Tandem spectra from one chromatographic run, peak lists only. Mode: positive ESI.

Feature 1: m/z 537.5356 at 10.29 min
pic 135.0102 / 76
pic 197.9743 / 60
pic 202.9876 / 70
pic 203.0537 / 89
pic 217.1003 / 92
pic 219.0592 / 89
pic 281.2662 / 101
pic 281.3026 / 130
pic 282.2778 / 731
pic 283.2881 / 500
pic 285.8176 / 79
pic 288.9384 / 117
pic 298.8465 / 89
pic 299.3044 / 225
pic 300.3166 / 60
pic 309.0992 / 92
pic 313.0995 / 76
pic 317.0739 / 66
pic 336.8028 / 66
pic 339.9294 / 66
pic 382.7945 / 73
pic 392.9848 / 63
pic 403.0597 / 63
pic 403.1039 / 73
pic 416.8101 / 60
pic 469.8044 / 89
pic 470.2256 / 85
pic 473.0129 / 66
pic 489.7751 / 101
pic 499.0339 / 92
pic 500.9858 / 70
pic 519.5403 / 104
pic 533.2725 / 82
pic 535.1035 / 79
pic 535.4486 / 82
pic 537.5413 / 1000

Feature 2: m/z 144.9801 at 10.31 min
pic 85.9401 / 28
pic 115.9548 / 22
pic 121.8343 / 26
pic 121.9665 / 1000
pic 123.9745 / 22
pic 131.9612 / 132
pic 144.9798 / 202

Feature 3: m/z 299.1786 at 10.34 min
pic 80.9422 / 339
pic 115.9665 / 475
pic 129.9883 / 305
pic 184.8835 / 627
pic 195.1291 / 271
pic 215.0588 / 356
pic 219.0837 / 492
pic 233.1114 / 288
pic 253.1754 / 1000
pic 257.0430 / 373
pic 283.2782 / 322
pic 293.9870 / 271
pic 296.9680 / 356
pic 297.1663 / 390

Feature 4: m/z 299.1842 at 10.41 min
pic 90.9784 / 104
pic 151.0409 / 85
pic 162.9841 / 39
pic 184.8978 / 95
pic 191.1698 / 52
pic 217.1166 / 61
pic 239.1526 / 50
pic 253.1685 / 69
pic 296.1869 / 87
pic 297.1576 / 54
pic 297.2078 / 39
pic 299.1836 / 1000

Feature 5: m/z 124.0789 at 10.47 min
pic 83.0588 / 1000
pic 109.0653 / 333

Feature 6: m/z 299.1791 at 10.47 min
pic 80.9477 / 49
pic 90.9744 / 44
pic 184.8867 / 55
pic 191.0995 / 48
pic 202.9503 / 36
pic 230.9785 / 38
pic 231.0553 / 63
pic 253.1796 / 75
pic 253.9010 / 36
pic 261.8971 / 44
pic 283.1800 / 42
pic 283.2445 / 32
pic 299.1813 / 1000

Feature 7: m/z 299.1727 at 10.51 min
pic 115.9572 / 657
pic 120.9835 / 600
pic 135.0012 / 543
pic 142.9747 / 572
pic 163.0018 / 800
pic 175.0318 / 629
pic 184.8913 / 629
pic 230.0781 / 714
pic 238.9447 / 743
pic 253.1788 / 1000
pic 267.0451 / 514
pic 283.1735 / 600
pic 284.1781 / 857

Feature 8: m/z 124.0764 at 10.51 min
pic 83.0606 / 1000
